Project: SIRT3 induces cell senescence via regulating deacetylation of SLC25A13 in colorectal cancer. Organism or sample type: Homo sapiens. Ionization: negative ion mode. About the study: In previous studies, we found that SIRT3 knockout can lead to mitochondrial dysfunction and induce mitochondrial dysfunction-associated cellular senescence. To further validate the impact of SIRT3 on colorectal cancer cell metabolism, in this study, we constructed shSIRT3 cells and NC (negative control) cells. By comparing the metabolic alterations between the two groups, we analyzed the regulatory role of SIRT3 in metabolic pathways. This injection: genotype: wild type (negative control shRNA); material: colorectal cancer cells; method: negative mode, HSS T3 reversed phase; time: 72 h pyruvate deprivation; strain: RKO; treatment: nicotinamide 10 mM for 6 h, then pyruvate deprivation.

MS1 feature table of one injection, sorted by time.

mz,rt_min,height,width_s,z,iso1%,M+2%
878.599,13.46,5.9e5,4,1,69,-
323.167,13.46,5.7e5,9,-,-,-
408.159,13.46,5.3e5,3,-,-,-
283.109,13.46,4.4e5,9,-,-,-
399.089,13.46,4.2e5,15,-,-,-
98.947,13.46,2.9e5,16,-,-,-
852.571,13.46,2.8e5,9,-,-,-
824.541,13.46,2.8e5,14,-,-,-
788.578,13.46,2.7e5,15,-,-,-
135.969,13.46,1.9e5,4,-,-,-
741.524,13.46,1.7e5,13,-,-,-
509.286,13.47,2.0e6,6,1,22,-
344.850,13.47,2.0e6,3,-,-,-
619.219,13.47,1.9e6,4,-,-,-
351.866,13.47,1.8e6,3,-,-,-
187.940,13.47,1.7e6,5,-,-,-
619.286,13.47,1.6e6,4,-,-,-
232.930,13.47,1.6e6,4,1,18,-
323.871,13.47,1.4e6,3,-,-,-
339.856,13.47,1.3e6,3,-,-,-
359.844,13.47,1.2e6,3,-,-,-
145.940,13.47,1.2e6,4,-,-,-
211.913,13.47,1.1e6,4,-,-,-
214.047,13.47,1.0e6,4,-,-,-
269.130,13.47,9.8e5,6,-,-,-
102.921,13.47,9.7e5,4,-,-,-
569.271,13.47,9.7e5,4,-,-,-
129.974,13.47,8.5e5,5,-,-,-
558.281,13.47,8.2e5,4,1,30,-
541.288,13.47,7.6e5,4,-,-,-
390.870,13.47,7.6e5,3,-,-,-
528.271,13.47,7.5e5,6,-,-,-
229.936,13.47,6.0e5,7,-,-,-
191.944,13.47,5.1e5,4,-,-,-
536.297,13.47,4.9e5,5,-,-,-
582.282,13.47,4.4e5,4,-,-,-
102.931,13.47,4.4e5,5,-,-,-
621.301,13.47,4.3e5,4,-,-,-
481.255,13.47,4.1e5,5,-,-,-
469.255,13.47,3.9e5,4,-,-,-
435.250,13.47,3.1e5,7,-,-,-
186.932,13.47,2.7e5,12,-,-,-
585.301,13.47,2.3e5,4,-,-,-
113.987,13.47,1.8e5,27,-,-,-
786.526,13.49,2.0e6,5,1,45,20
774.526,13.49,1.6e6,13,-,-,-
148.937,13.49,1.6e6,4,-,-,-
483.271,13.49,1.6e6,4,-,-,-
810.526,13.49,1.3e6,7,1,53,-
281.247,13.49,1.2e6,4,-,-,-
91.919,13.49,1.2e6,4,-,-,-
571.287,13.49,1.1e6,4,-,-,-
206.920,13.49,1.0e6,4,-,-,-
590.344,13.49,9.4e5,7,1,41,-
504.269,13.49,9.0e5,4,-,-,-
406.845,13.49,8.8e5,4,-,-,-
486.787,13.49,8.3e5,4,-,-,-
552.328,13.49,8.1e5,6,1,36,-
148.917,13.49,7.9e5,4,-,-,-
826.557,13.49,5.6e5,14,1,44,-
717.524,13.49,5.4e5,14,-,-,-
532.300,13.49,5.4e5,4,-,-,-
552.201,13.49,5.3e5,4,-,-,-
528.307,13.49,5.2e5,4,-,-,-
760.511,13.49,5.1e5,5,-,-,-
506.287,13.49,4.7e5,5,-,-,-
494.323,13.49,4.7e5,4,-,-,-
646.203,13.49,4.3e5,5,-,-,-
762.561,13.49,4.2e5,14,1,41,-
167.930,13.49,4.2e5,4,-,-,-
719.531,13.49,4.1e5,7,-,-,-
538.313,13.49,3.5e5,3,-,-,-
552.271,13.49,3.4e5,4,-,-,-
511.302,13.49,3.2e5,5,-,-,-
772.512,13.49,2.9e5,5,-,-,-
494.287,13.49,2.5e5,4,-,-,-
855.656,13.49,2.5e5,8,-,-,-
790.557,13.49,2.4e5,12,-,-,-
496.266,13.49,2.4e5,6,-,-,-
523.285,13.49,2.3e5,8,-,-,-
829.575,13.49,2.3e5,22,-,-,-
689.492,13.49,2.0e5,14,-,-,-
791.596,13.49,2.0e5,24,-,-,-
872.560,13.49,2.0e5,16,-,-,-
89.399,13.49,2.0e5,9,-,-,-
568.359,13.50,1.3e6,8,1,30,-
309.855,13.50,1.1e6,4,-,-,-
748.510,13.50,1.1e6,8,1,42,-
745.548,13.50,8.6e5,7,1,38,-
228.903,13.50,8.3e5,6,-,-,-
536.206,13.50,7.1e5,9,-,-,-
524.297,13.50,5.9e5,7,-,-,-
310.863,13.50,5.1e5,15,-,-,-
779.560,13.50,4.9e5,13,-,-,-
750.524,13.50,4.7e5,9,-,-,-
502.292,13.50,4.1e5,5,-,-,-
98.905,13.50,3.6e5,8,-,-,-
610.242,13.50,2.8e5,5,-,-,-
738.505,13.50,2.8e5,26,-,-,-
182.918,13.50,2.6e5,4,-,-,-
163.880,13.50,2.6e5,5,-,-,-
614.343,13.50,2.5e5,6,-,-,-
128.876,13.50,2.2e5,12,-,-,-
764.577,13.50,2.1e5,13,-,-,-
258.915,13.52,1.8e6,12,-,-,-
199.885,13.52,1.5e6,8,-,-,-
159.885,13.52,1.3e6,8,-,-,-
123.900,13.52,9.5e5,8,-,-,-
355.848,13.52,8.2e5,9,-,-,-
206.971,13.52,7.9e5,11,-,-,-
163.927,13.52,7.5e5,18,-,-,-
484.787,13.52,7.3e5,9,-,-,-
153.898,13.52,6.5e5,8,-,-,-
161.883,13.52,6.2e5,7,-,-,-
724.146,13.52,4.9e5,8,-,-,-
170.869,13.52,4.6e5,8,-,-,-
236.928,13.52,4.2e5,22,-,-,-
205.922,13.52,4.0e5,16,-,-,-
172.866,13.52,3.4e5,9,-,-,-
195.893,13.52,3.3e5,7,-,-,-
564.236,13.52,3.2e5,6,-,-,-
372.838,13.52,2.8e5,7,-,-,-
126.879,13.52,2.8e5,12,-,-,-
311.851,13.52,2.6e5,12,-,-,-
641.211,13.52,2.3e5,6,-,-,-
494.250,13.52,2.2e5,7,-,-,-
762.526,13.52,1.9e5,8,-,-,-
471.112,13.52,1.6e5,7,-,-,-
136.861,13.53,1.3e6,10,-,-,-
180.917,13.53,9.8e5,8,-,-,-
222.912,13.53,8.3e5,9,-,-,-
128.958,13.53,6.0e5,81,-,-,-
141.911,13.53,4.2e5,10,-,-,-
275.905,13.53,4.2e5,15,-,-,-
357.843,13.53,3.7e5,4,-,-,-
248.580,13.53,3.7e5,9,-,-,-
178.914,13.53,3.1e5,7,-,-,-
326.902,13.53,3.1e5,8,-,-,-
455.785,13.53,2.4e5,12,-,-,-
248.886,13.53,1.9e5,10,-,-,-
102.947,13.55,1.3e6,16,-,-,-
129.017,13.55,1.0e6,84,-,-,-
404.844,13.55,6.5e5,8,-,-,-
482.787,13.55,6.5e5,10,-,-,-
119.913,13.55,4.3e5,13,-,-,-
144.941,13.55,4.2e5,14,-,-,-
241.071,13.55,4.1e5,9,-,-,-
185.864,13.55,3.1e5,10,-,-,-
225.908,13.55,2.3e5,7,-,-,-
161.874,13.55,2.1e5,11,-,-,-
686.258,13.55,1.7e5,7,-,-,-
213.882,13.55,1.6e5,14,-,-,-
87.923,13.56,1.4e6,15,-,-,-
349.865,13.56,1.3e6,12,-,-,-
334.862,13.56,1.0e6,10,-,-,-
212.883,13.56,9.5e5,12,-,-,-
187.927,13.56,7.2e5,13,-,-,-
191.853,13.56,4.9e5,11,-,-,-
191.927,13.56,4.2e5,14,-,-,-
101.923,13.56,3.1e5,15,-,-,-
499.778,13.56,1.7e5,10,2,87,-
265.876,13.56,1.7e5,7,-,-,-
353.847,13.58,1.3e6,11,-,-,-
141.866,13.58,7.7e5,12,-,-,-
143.863,13.58,4.9e5,11,-,-,-
343.818,13.58,4.3e5,9,-,-,-
334.879,13.58,2.2e5,13,-,-,-
181.070,13.58,1.8e5,50,-,-,-
196.925,13.58,1.8e5,13,-,-,-
122.892,13.59,1.8e6,15,-,-,-
188.931,13.59,1.5e6,16,-,-,-
168.885,13.59,1.4e6,12,-,-,-
248.079,13.59,9.4e5,14,-,-,-
326.828,13.59,9.1e5,11,-,-,-
370.837,13.59,6.8e5,11,-,-,-
498.782,13.59,3.8e5,11,-,-,-
466.815,13.59,2.4e5,7,-,-,-
420.839,13.59,2.3e5,9,-,-,-
337.875,13.59,1.6e5,13,-,-,-
329.029,13.59,1.6e5,11,-,-,-
195.904,13.61,1.7e6,12,-,-,-
308.863,13.61,1.7e6,11,1,6,-
180.898,13.61,1.5e6,17,-,-,-
178.976,13.61,7.9e5,16,-,-,-
320.885,13.61,7.8e5,15,-,-,-
105.934,13.61,7.8e5,17,-,-,-
191.931,13.61,7.2e5,16,-,-,-
124.889,13.61,5.9e5,14,-,-,-
182.895,13.61,5.0e5,16,-,-,-
325.853,13.61,4.9e5,13,-,-,-
305.859,13.61,3.8e5,18,-,-,-
453.784,13.61,3.4e5,12,-,-,-
192.931,13.61,2.9e5,12,-,-,-
342.842,13.61,2.9e5,10,-,-,-
554.717,13.61,1.9e5,11,-,-,-
350.866,13.61,1.8e5,10,-,-,-
408.787,13.61,1.8e5,9,-,-,-
347.871,13.61,1.7e5,11,-,-,-
623.257,13.61,1.5e5,9,-,-,-
239.902,13.63,1.4e6,12,-,-,-
297.826,13.63,4.7e5,13,-,-,-
136.908,13.63,4.3e5,16,-,-,-
321.871,13.63,4.1e5,14,-,-,-
170.882,13.63,3.6e5,11,-,-,-
375.842,13.63,2.3e5,14,-,-,-
342.823,13.63,2.0e5,12,-,-,-
186.896,13.64,1.0e6,13,-,-,-
314.816,13.64,3.3e5,11,-,-,-
159.877,13.64,3.2e5,11,-,-,-
188.893,13.64,3.1e5,11,-,-,-
298.834,13.64,2.6e5,11,-,-,-
232.763,13.64,2.3e5,9,-,-,-
147.940,13.64,1.5e5,11,-,-,-
561.538,13.66,3.1e5,11,2,36,-
285.125,13.66,2.2e5,12,-,-,-
155.872,13.66,1.8e5,11,-,-,-
279.860,13.66,1.7e5,9,-,-,-
85.028,13.66,1.6e5,13,-,-,-
123.945,13.67,1.0e6,17,-,-,-
213.915,13.67,6.6e5,11,-,-,-
188.948,13.67,2.2e5,16,-,-,-
221.901,13.67,2.1e5,20,-,-,-
292.895,13.67,2.0e5,12,-,-,-
369.841,13.67,1.9e5,13,-,-,-
324.845,13.69,8.2e5,15,-,-,-
120.897,13.69,1.7e5,12,-,-,-
149.911,13.69,1.7e5,9,-,-,-
197.901,13.71,8.0e5,11,-,-,-
240.901,13.71,6.4e5,15,-,-,-
211.000,13.71,3.0e5,4,-,-,-
219.861,13.71,2.2e5,11,-,-,-
244.896,13.71,1.6e5,7,-,-,-
217.864,13.72,1.9e6,8,-,-,-
252.915,13.72,1.9e6,9,-,-,-
225.896,13.72,1.7e6,20,-,-,-
242.886,13.72,1.3e6,6,-,-,-
214.891,13.72,6.4e5,5,-,-,-
157.861,13.72,5.9e5,8,-,-,-
162.018,13.72,5.2e5,86,-,-,-
187.872,13.72,5.2e5,8,-,-,-
244.883,13.72,4.2e5,6,-,-,-
159.858,13.72,4.0e5,9,-,-,-
118.028,13.72,3.7e5,59,-,-,-
247.891,13.72,3.5e5,7,-,-,-
107.034,13.72,2.2e5,30,-,-,-
216.888,13.72,1.8e5,5,-,-,-
176.835,13.72,1.8e5,6,-,-,-
326.845,13.72,1.6e5,8,-,-,-
222.828,13.74,2.0e6,7,-,-,-
251.845,13.74,1.8e6,4,-,-,-
134.045,13.74,1.8e6,27,-,-,-
116.919,13.74,1.6e6,4,1,12,-
232.857,13.74,1.4e6,6,-,-,-
286.895,13.74,1.4e6,4,-,-,-
224.920,13.74,1.3e6,7,1,11,-
269.905,13.74,1.1e6,5,-,-,-
278.864,13.74,9.4e5,4,-,-,-
234.854,13.74,8.8e5,7,-,-,-
241.910,13.74,8.8e5,5,-,-,-
258.900,13.74,8.1e5,4,-,-,-
231.881,13.74,6.7e5,4,-,-,-
261.873,13.74,6.1e5,4,-,-,-
204.862,13.74,3.2e5,6,-,-,-
324.833,13.74,3.0e5,4,-,-,-
253.842,13.74,2.7e5,4,-,-,-
206.859,13.74,2.6e5,6,-,-,-
233.842,13.74,2.5e5,6,-,-,-
295.830,13.74,2.2e5,4,-,-,-
179.840,13.74,2.0e5,6,-,-,-
341.835,13.74,2.0e5,11,-,-,-
375.829,13.74,1.6e5,8,-,-,-
224.825,13.75,1.9e6,7,-,-,-
307.843,13.75,8.6e5,6,-,-,-
226.823,13.75,5.5e5,7,-,-,-
201.905,13.75,3.9e5,11,-,-,-
235.843,13.75,3.0e5,5,-,-,-
187.849,13.75,1.6e5,4,-,-,-
101.022,13.77,1.5e6,21,-,-,-
494.787,13.77,3.6e5,11,-,-,-
362.782,13.77,3.4e5,10,-,-,-
364.782,13.77,2.2e5,13,-,-,-
171.930,13.77,2.2e5,6,-,-,-
254.990,13.77,1.9e5,12,-,-,-
164.896,13.77,1.7e5,7,-,-,-
163.896,13.79,1.6e6,11,-,-,-
132.922,13.79,1.2e6,6,-,-,-
201.800,13.79,7.3e5,11,-,-,-
160.840,13.79,5.9e5,10,-,-,-
116.967,13.79,5.7e5,8,-,-,-
165.893,13.79,5.3e5,6,-,-,-
162.837,13.79,4.7e5,9,-,-,-
174.925,13.79,4.6e5,12,-,-,-
153.867,13.79,4.5e5,8,-,-,-
129.934,13.79,4.0e5,10,-,-,-
241.792,13.79,3.9e5,6,-,-,-
193.814,13.79,3.7e5,9,-,-,-
203.843,13.79,3.2e5,20,-,-,-
282.821,13.79,3.1e5,7,-,-,-
253.818,13.79,2.5e5,11,-,-,-
206.823,13.79,2.4e5,11,-,-,-
466.793,13.79,2.3e5,11,-,-,-
407.779,13.79,2.2e5,11,-,-,-
262.857,13.79,1.9e5,18,-,-,-
119.906,13.79,1.7e5,8,-,-,-
263.771,13.79,1.6e5,4,-,-,-
280.824,13.80,6.8e5,9,-,-,-
251.821,13.80,5.6e5,11,-,-,-
358.840,13.80,4.0e5,12,-,-,-
243.789,13.80,3.0e5,6,-,-,-
155.864,13.80,3.0e5,9,-,-,-
261.860,13.80,2.6e5,8,-,-,-
261.774,13.80,2.5e5,4,-,-,-
305.764,13.80,2.4e5,7,-,-,-
308.746,13.80,2.1e5,6,-,-,-
324.751,13.80,1.8e5,8,-,-,-
307.761,13.80,1.7e5,6,-,-,-
228.852,13.80,1.7e5,9,-,-,-
381.785,13.80,1.5e5,10,-,-,-
257.855,13.82,1.6e6,8,-,-,-
234.818,13.82,1.5e6,5,-,-,-
113.924,13.82,1.5e6,7,-,-,-
295.735,13.82,1.3e6,5,-,-,-
136.890,13.82,1.0e6,9,-,-,-
189.849,13.82,8.0e5,9,-,-,-
246.885,13.82,7.2e5,10,-,-,-
341.717,13.82,6.7e5,4,-,-,-
333.780,13.82,6.3e5,5,-,-,-
184.914,13.82,6.3e5,11,-,-,-
361.775,13.82,6.2e5,5,-,-,-
233.855,13.82,5.6e5,12,-,-,-
306.748,13.82,5.6e5,7,-,-,-
101.932,13.82,5.4e5,7,-,-,-
201.857,13.82,5.4e5,6,-,-,-
288.858,13.82,4.9e5,11,-,-,-
171.969,13.82,4.7e5,9,-,-,-
244.847,13.82,4.4e5,5,-,-,-
135.893,13.82,4.2e5,8,-,-,-
433.704,13.82,4.0e5,7,-,-,-
258.855,13.82,3.8e5,7,-,-,-
606.072,13.82,3.5e5,13,-,-,-
235.819,13.82,3.4e5,3,-,-,-
384.764,13.82,3.2e5,5,-,-,-
188.857,13.82,3.0e5,11,-,-,-
434.713,13.82,3.0e5,7,-,-,-
283.780,13.82,2.8e5,5,-,-,-
98.937,13.82,2.6e5,6,-,-,-
320.773,13.82,2.3e5,6,-,-,-
125.927,13.82,2.2e5,6,-,-,-
241.756,13.82,2.2e5,6,-,-,-
172.862,13.82,2.2e5,8,-,-,-
183.933,13.82,2.2e5,8,-,-,-
403.785,13.82,2.1e5,11,-,-,-
174.862,13.82,2.0e5,12,-,-,-
388.798,13.82,2.0e5,9,-,-,-
243.754,13.82,1.9e5,5,-,-,-
374.782,13.82,1.6e5,7,-,-,-
416.702,13.83,2.1e6,4,1,39,-
256.845,13.83,1.8e6,5,-,-,-
297.732,13.83,1.7e6,6,1,14,45
199.849,13.83,1.6e6,7,1,20,-
287.774,13.83,1.4e6,5,1,30,-
145.922,13.83,1.3e6,8,-,-,-
314.783,13.83,1.2e6,5,-,-,-
387.699,13.83,9.9e5,4,-,-,-
100.924,13.83,9.3e5,9,-,-,-
259.855,13.83,7.8e5,9,-,-,-
212.909,13.83,7.4e5,6,-,-,-
246.863,13.83,6.9e5,10,-,-,-
142.927,13.83,6.1e5,8,-,-,-
357.780,13.83,4.9e5,6,-,-,-
97.929,13.83,4.8e5,9,-,-,-
205.860,13.83,4.8e5,11,-,-,-
414.708,13.83,4.5e5,5,-,-,-
488.632,13.83,4.5e5,4,-,-,-
236.816,13.83,4.3e5,4,-,-,-
196.893,13.83,4.2e5,21,-,-,-
338.759,13.83,4.0e5,6,-,-,-
257.845,13.83,4.0e5,5,-,-,-
423.676,13.83,3.9e5,5,-,-,-
296.819,13.83,3.9e5,6,-,-,-
299.775,13.83,3.6e5,5,-,-,-
315.781,13.83,3.4e5,4,-,-,-
191.845,13.83,3.4e5,8,-,-,-
318.815,13.83,3.2e5,5,-,-,-
406.673,13.83,3.1e5,5,-,-,-
272.787,13.83,2.7e5,6,-,-,-
335.911,13.83,2.4e5,4,-,-,-
197.855,13.83,2.3e5,5,-,-,-
323.751,13.83,2.2e5,5,-,-,-
220.848,13.83,2.2e5,9,-,-,-
285.780,13.83,2.2e5,6,-,-,-
264.858,13.83,2.1e5,9,-,-,-
198.863,13.83,2.0e5,7,-,-,-
133.922,13.83,2.0e5,8,-,-,-
312.835,13.83,2.0e5,5,-,-,-
135.969,13.83,2.0e5,12,-,-,-
132.898,13.83,1.9e5,6,-,-,-
255.861,13.83,1.9e5,9,-,-,-
333.768,13.85,5.6e5,5,-,-,-
379.785,13.85,5.0e5,12,-,-,-
